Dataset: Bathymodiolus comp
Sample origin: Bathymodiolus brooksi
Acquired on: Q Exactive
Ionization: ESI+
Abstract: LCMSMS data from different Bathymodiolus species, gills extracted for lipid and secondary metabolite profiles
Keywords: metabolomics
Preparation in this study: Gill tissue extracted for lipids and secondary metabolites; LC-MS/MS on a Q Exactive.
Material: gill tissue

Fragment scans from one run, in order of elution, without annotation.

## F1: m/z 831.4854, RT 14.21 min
# m/z (Th), int
415.209, 80
531.378, 330
532.383, 61
559.411, 114
663.421, 309
664.419, 57
671.448, 1000
672.446, 144
746.455, 61
831.475, 49

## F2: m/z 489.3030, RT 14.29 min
# m/z (Th), int
86.097, 13
89.060, 13
362.781, 30
391.917, 12
489.303, 1000

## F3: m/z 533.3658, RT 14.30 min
# m/z (Th), int
57.071, 208
204.032, 167
221.059, 1000
266.775, 155
274.871, 247
324.816, 158
362.784, 188
404.672, 166
463.968, 178
469.177, 223
473.545, 167

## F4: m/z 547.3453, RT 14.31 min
# m/z (Th), int
60.928, 13
74.899, 12
89.060, 19
227.169, 14
234.053, 49
256.862, 17
274.872, 131
505.735, 15
547.345, 1000

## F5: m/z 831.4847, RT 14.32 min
# m/z (Th), int
531.378, 353
559.411, 146
663.421, 275
671.448, 1000
672.454, 125
699.443, 43

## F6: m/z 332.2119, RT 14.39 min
# m/z (Th), int
91.055, 66
98.985, 488
210.056, 69
240.269, 56
259.878, 88
260.875, 255
268.264, 140
269.267, 286
270.270, 1000
271.272, 83
286.854, 78
303.867, 97
304.865, 272
332.212, 889

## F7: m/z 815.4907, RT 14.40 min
# m/z (Th), int
427.210, 7
559.250, 153
560.255, 16
683.448, 81
815.490, 1000

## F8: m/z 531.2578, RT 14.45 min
# m/z (Th), int
59.050, 13
66.974, 101
88.049, 12
269.933, 13
272.872, 20
411.308, 54
531.257, 1000

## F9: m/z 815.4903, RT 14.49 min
# m/z (Th), int
67.100, 62
91.058, 9
390.991, 8
559.250, 172
560.257, 13
613.250, 9
667.488, 9
682.440, 10
683.446, 80
815.490, 1000

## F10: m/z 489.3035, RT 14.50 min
# m/z (Th), int
66.949, 14
89.060, 28
104.107, 14
172.029, 14
266.919, 15
362.781, 21
370.994, 15
404.887, 16
489.302, 1000

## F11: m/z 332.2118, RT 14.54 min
# m/z (Th), int
91.054, 69
98.985, 441
210.056, 70
228.066, 42
240.269, 55
242.864, 47
259.878, 78
260.875, 285
268.263, 126
269.267, 282
270.270, 1000
271.272, 86
286.854, 90
303.867, 101
304.864, 351
332.212, 919

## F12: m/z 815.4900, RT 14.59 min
# m/z (Th), int
66.994, 104
73.948, 12
202.067, 12
283.948, 13
559.253, 168
560.250, 16
683.448, 62
815.489, 1000
